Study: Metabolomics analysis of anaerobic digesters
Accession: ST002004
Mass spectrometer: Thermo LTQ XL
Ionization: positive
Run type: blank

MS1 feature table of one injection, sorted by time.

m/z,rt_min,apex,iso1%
105.042,11.04,2.3e4,-
207.159,11.04,8.9e3,-
59.047,11.04,7.2e3,-
193.144,11.04,6.8e3,-
256.880,11.04,5.9e3,-
146.093,11.06,2.0e4,-
402.046,11.06,8.4e3,-
406.073,11.06,7.4e3,-
594.204,11.07,9.8e3,-
324.075,11.10,2.8e4,-
286.097,11.10,1.9e4,-
266.157,11.10,1.5e4,-
158.985,11.10,9.2e3,-
59.061,11.12,2.3e4,-
79.988,11.12,2.1e4,-
305.087,11.12,1.3e4,-
391.284,11.12,1.1e4,-
455.347,11.12,1.1e4,-
212.842,11.12,9.7e3,-
196.868,11.12,9.5e3,-
503.376,11.12,8.6e3,-
124.086,11.12,8.4e3,-
144.982,11.12,7.5e3,-
345.170,11.13,4.3e4,-
324.062,11.13,1.8e4,-
262.981,11.13,8.7e3,-
328.064,11.13,5.6e3,-
268.103,11.15,4.7e4,-
178.125,11.15,4.6e4,-
105.042,11.15,1.8e4,-
114.091,11.15,1.5e4,-
83.060,11.15,1.4e4,-
146.094,11.15,1.3e4,-
290.106,11.15,8.4e3,-
384.025,11.15,8.4e3,-
274.274,11.16,1.1e4,-
268.083,11.16,1.1e4,-
480.280,11.16,9.4e3,-
289.113,11.17,2.8e4,-
610.178,11.17,1.9e4,-
166.114,11.17,1.4e4,-
164.120,11.17,1.1e4,-
65.019,11.17,7.5e3,-
268.097,11.19,4.6e4,-
288.117,11.19,3.3e4,-
459.634,11.19,1.5e4,-
146.099,11.19,1.3e4,-
267.172,11.19,1.1e4,-
141.113,11.19,7.8e3,-
241.049,11.20,1.4e4,-
327.068,11.22,9.9e3,-
98.975,11.23,8.8e3,-
77.004,11.23,6.4e3,-
268.080,11.25,7.6e3,-
123.091,11.26,2.5e5,-
101.071,11.26,5.9e4,-
270.093,11.26,1.2e4,-
330.336,11.26,5.7e3,-
122.964,11.31,9.6e3,-
146.099,11.31,9.3e3,-
288.117,11.32,4.0e4,-
286.099,11.32,2.3e4,-
286.091,11.32,1.3e4,-
286.122,11.34,4.2e4,-
305.087,11.34,1.1e4,-
436.253,11.34,8.5e3,-
256.965,11.34,6.5e3,-
286.183,11.35,1.2e4,-
95.060,11.35,6.8e3,-
324.062,11.37,2.5e4,-
243.287,11.37,1.2e4,-
370.295,11.37,1.2e4,-
104.992,11.38,2.0e4,-
286.254,11.38,1.3e4,-
450.219,11.38,9.0e3,-
594.205,11.38,7.9e3,-
268.096,11.40,4.6e4,-
59.047,11.40,7.0e3,-
270.094,11.41,1.2e4,-
83.060,11.41,9.0e3,-
378.321,11.41,8.6e3,-
326.067,11.43,8.3e4,15
269.106,11.43,8.5e3,-
321.130,11.43,7.4e3,-
286.183,11.44,1.4e4,-
146.093,11.46,2.0e4,-
391.224,11.46,9.2e3,-
164.100,11.46,9.1e3,-
288.110,11.47,3.0e5,-
297.991,11.47,1.4e4,-
286.120,11.49,7.3e4,-
164.113,11.49,5.5e4,-
222.152,11.49,2.0e4,-
287.108,11.49,1.1e4,-
124.086,11.49,1.0e4,-
60.043,11.49,9.8e3,-
164.140,11.49,9.2e3,-
166.112,11.49,8.3e3,-
328.063,11.49,7.3e3,-
268.083,11.50,9.3e3,-
112.896,11.52,2.9e4,-
286.044,11.52,1.3e4,-
120.966,11.55,9.9e4,-
309.098,11.55,2.6e4,-
194.117,11.55,2.1e4,-
287.121,11.55,1.2e4,-
269.097,11.55,1.1e4,-
286.107,11.56,6.5e4,-
609.677,11.56,1.1e4,-
241.049,11.56,9.4e3,-
165.109,11.58,1.3e5,-
104.107,11.58,2.6e4,-
285.973,11.58,1.3e4,-
321.130,11.58,9.9e3,-
290.106,11.58,9.7e3,-
153.090,11.58,6.9e3,-
286.123,11.59,5.2e4,-
601.186,11.59,9.1e3,-
199.180,11.59,7.8e3,-
466.623,11.61,3.3e4,-
286.141,11.61,1.2e4,-
286.091,11.61,1.1e4,-
268.084,11.61,1.0e4,-
406.202,11.61,9.5e3,-
286.134,11.61,9.3e3,-
124.095,11.61,9.2e3,-
98.975,11.61,7.5e3,-
146.099,11.65,1.1e4,-
311.095,11.65,1.0e4,-
655.381,11.65,7.1e3,-
553.208,11.68,1.7e4,-
568.332,11.68,1.2e4,-
286.136,11.69,9.5e3,-
158.985,11.69,7.0e3,-
60.045,11.69,6.2e3,-
268.103,11.71,4.7e4,-
286.098,11.71,2.6e4,-
365.157,11.71,9.0e3,-
268.097,11.72,5.7e4,26
286.104,11.72,4.3e4,-
114.892,11.72,1.3e4,-
240.999,11.72,1.1e4,-
96.921,11.72,9.1e3,-
324.083,11.72,7.1e3,-
609.175,11.74,9.0e4,-
324.088,11.74,9.9e3,-
290.106,11.74,5.9e3,-
328.321,11.74,5.5e3,-
138.938,11.77,4.5e4,-
362.025,11.77,2.1e4,-
104.107,11.77,1.8e4,-
266.157,11.77,1.2e4,-
609.677,11.77,1.1e4,-
98.975,11.77,9.8e3,-
450.219,11.77,8.3e3,-
256.965,11.77,7.3e3,-
610.176,11.78,3.2e4,-
480.278,11.78,1.9e4,-
306.263,11.78,1.4e4,-
83.060,11.78,1.1e4,-
391.223,11.78,8.8e3,-
137.943,11.78,8.6e3,-
286.123,11.80,3.7e4,-
288.119,11.80,2.9e4,-
146.093,11.80,1.5e4,-
178.125,11.81,3.8e4,-
302.305,11.81,8.1e3,-
288.117,11.83,4.5e4,-
268.098,11.83,3.8e4,-
467.124,11.83,1.5e4,-
286.089,11.83,1.3e4,-
411.321,11.83,1.3e4,-
354.941,11.83,1.1e4,-
286.082,11.83,1.1e4,-
204.016,11.83,8.4e3,-
60.057,11.83,7.3e3,-
112.895,11.84,3.5e4,-
174.886,11.84,1.1e4,-
123.091,11.87,2.7e5,-
94.929,11.87,1.6e4,-
59.073,11.87,6.1e3,-
80.993,11.89,2.6e4,-
467.621,11.89,1.4e4,-
96.921,11.89,1.2e4,-
268.081,11.89,1.0e4,-
194.671,11.89,8.1e3,-
124.086,11.89,6.3e3,-
327.071,11.90,1.3e4,-
158.985,11.90,6.6e3,-
112.895,11.92,3.6e4,-
234.917,11.92,1.7e4,-
305.087,11.92,1.6e4,-
212.086,11.93,3.1e4,-
321.131,11.93,1.3e4,-
286.101,11.95,2.4e4,-
289.109,11.95,9.8e3,-
256.964,11.95,9.4e3,-
284.085,11.95,6.3e3,-
146.099,11.96,1.3e4,-
316.985,11.96,1.1e4,-
419.277,11.96,1.0e4,-
164.106,11.98,3.7e4,-
610.178,11.98,2.2e4,-
98.975,11.98,8.6e3,-
286.134,11.98,7.8e3,-
77.071,12.01,1.9e4,-
568.331,12.01,1.1e4,-
286.130,12.02,1.8e4,-
267.172,12.02,7.5e3,-
610.172,12.04,1.7e4,-
94.929,12.04,1.0e4,-
346.163,12.05,3.3e4,-
571.219,12.05,1.9e4,-
104.107,12.05,1.7e4,-
131.117,12.05,6.8e3,-
268.097,12.07,4.0e4,30
214.083,12.07,1.5e4,-
370.295,12.07,1.3e4,-
166.113,12.07,1.3e4,-
237.979,12.07,1.2e4,-
274.274,12.07,1.1e4,-
422.046,12.07,7.4e3,-
158.986,12.08,5.8e3,-
450.219,12.10,8.9e3,-
277.104,12.10,7.5e3,-
286.127,12.11,1.7e4,-
327.066,12.11,8.5e3,-
163.132,12.11,8.1e3,-
198.950,12.11,7.7e3,-
69.045,12.11,7.1e3,-
268.103,12.13,4.0e4,-
98.000,12.14,7.9e3,-
286.107,12.15,6.1e4,-
286.105,12.15,5.2e4,-
164.115,12.15,2.5e4,-
96.921,12.15,1.0e4,-
59.054,12.15,5.9e3,-
288.117,12.17,3.7e4,-
398.002,12.17,2.5e4,-
324.062,12.17,2.3e4,-
194.670,12.17,7.2e3,-
306.263,12.18,8.7e3,-
131.162,12.18,7.5e3,-
286.124,12.20,4.2e4,-
268.082,12.20,1.2e4,-
354.941,12.20,9.8e3,-
83.060,12.20,8.5e3,-
302.305,12.20,8.2e3,-
286.121,12.21,6.1e4,-
286.107,12.21,5.4e4,-
324.079,12.21,2.2e4,-
114.091,12.21,1.4e4,-
247.209,12.21,7.5e3,-
123.091,12.23,3.2e5,-
324.075,12.23,3.4e4,-
269.106,12.23,8.4e3,-
309.098,12.24,1.9e4,-
104.107,12.24,1.6e4,-
286.044,12.24,1.3e4,-
178.125,12.27,4.8e4,-
419.276,12.27,1.1e4,-
254.157,12.27,7.0e3,-
286.183,12.29,1.1e4,-
241.049,12.29,7.7e3,-
289.113,12.30,2.5e4,-
286.100,12.30,2.2e4,-
553.207,12.30,1.7e4,-
164.140,12.30,1.3e4,-
164.079,12.30,1.3e4,-
270.093,12.30,1.2e4,-
207.159,12.30,1.0e4,-
182.031,12.30,9.5e3,-
391.223,12.30,7.3e3,-
168.122,12.32,6.8e3,-
411.321,12.32,6.4e3,-
60.063,12.33,2.0e4,-
507.328,12.33,1.0e4,-
153.090,12.33,8.1e3,-
281.189,12.33,7.9e3,-
165.109,12.36,1.8e5,6
222.152,12.36,1.6e4,-
60.057,12.36,1.0e4,-
81.987,12.38,7.9e4,-
611.354,12.38,1.7e4,-
310.092,12.38,1.3e4,-
83.060,12.38,7.0e3,-
123.091,12.39,3.3e5,-
164.120,12.39,9.3e3,-
326.067,12.41,9.8e4,-
164.114,12.41,3.0e4,-
77.071,12.41,1.1e4,-
611.172,12.41,1.1e4,-
165.115,12.41,1.1e4,-
288.121,12.41,8.9e3,-
98.000,12.41,7.8e3,-
146.093,12.42,1.4e4,-
164.121,12.42,8.8e3,-
114.892,12.44,1.4e4,-
77.071,12.45,1.8e4,-
287.121,12.45,1.1e4,-
123.091,12.47,3.6e5,-
286.129,12.47,2.1e4,-
467.124,12.47,9.7e3,-
105.042,12.47,8.3e3,-
286.086,12.47,7.8e3,-
182.031,12.48,1.1e4,-
458.636,12.48,8.0e3,-
590.425,12.48,7.0e3,-
130.057,12.48,5.0e3,-
164.106,12.50,4.5e4,-
391.284,12.50,1.2e4,-
455.347,12.50,1.2e4,-
269.097,12.50,1.1e4,-
327.070,12.50,1.0e4,-
507.328,12.50,1.0e4,-
266.157,12.50,9.4e3,-
193.143,12.50,7.7e3,-
436.254,12.50,7.4e3,-
104.107,12.51,1.7e4,-
399.999,12.51,1.5e4,-
165.109,12.53,1.8e5,-
164.114,12.53,3.6e4,-
61.047,12.53,8.2e3,-
118.086,12.54,6.3e4,-
269.101,12.54,2.1e4,-
80.993,12.54,1.9e4,-
164.117,12.54,1.6e4,-
164.080,12.54,1.0e4,-
218.943,12.54,7.2e3,-
139.991,12.56,5.1e3,-
286.124,12.57,2.0e4,-
306.263,12.57,1.0e4,-
141.005,12.57,7.1e3,-
287.121,12.59,1.2e4,-
158.986,12.59,8.1e3,-
155.154,12.59,6.2e3,-
64.015,12.60,2.1e5,-
326.067,12.60,9.3e4,-
288.121,12.60,1.3e4,-
193.141,12.60,6.4e3,-
131.162,12.60,6.1e3,-
324.062,12.62,1.5e4,-
240.999,12.62,7.0e3,-
364.091,12.63,4.0e4,-
286.106,12.63,3.9e4,-
435.250,12.63,2.7e4,-
60.045,12.63,8.5e3,-
98.975,12.63,7.0e3,-
60.349,12.63,5.7e3,-
414.321,12.65,1.3e4,-
243.287,12.65,9.8e3,-
391.224,12.65,9.3e3,-
286.100,12.66,1.9e4,-
268.098,12.67,3.6e4,-
286.099,12.67,2.5e4,-
324.079,12.67,1.4e4,-
286.132,12.67,1.2e4,-
174.886,12.67,1.2e4,-
194.669,12.67,8.3e3,-
263.178,12.69,1.1e4,-
267.172,12.69,7.8e3,-
194.117,12.69,6.8e3,-
104.107,12.70,2.0e4,-
150.094,12.70,1.5e4,-
222.151,12.70,1.3e4,-
327.070,12.70,9.4e3,-
655.380,12.70,5.3e3,-
83.060,12.72,8.7e3,-
164.107,12.75,7.7e4,-
286.108,12.75,7.4e4,-
256.964,12.75,1.5e4,-
382.028,12.76,6.2e3,-
278.955,12.78,8.8e3,-
218.943,12.78,7.4e3,-
309.098,12.79,1.8e4,-
220.021,12.79,8.9e3,-
284.084,12.79,7.7e3,-
268.097,12.81,4.3e4,23
277.104,12.81,1.0e4,-
124.087,12.81,9.8e3,-
269.106,12.81,6.0e3,-
77.004,12.81,5.8e3,-
286.099,12.82,2.1e4,-
104.107,12.82,2.0e4,-
402.047,12.82,1.7e4,-
310.092,12.82,1.2e4,-
164.100,12.82,1.1e4,-
155.154,12.82,7.6e3,-
406.202,12.82,7.1e3,-
240.999,12.82,6.7e3,-
365.156,12.82,6.1e3,-
178.125,12.84,4.0e4,-
182.031,12.84,8.8e3,-
285.973,12.84,8.7e3,-
146.093,12.85,2.2e4,-
77.071,12.85,1.6e4,-
193.144,12.85,1.2e4,-
593.203,12.85,1.2e4,-
553.207,12.85,1.1e4,-
94.929,12.85,8.1e3,-
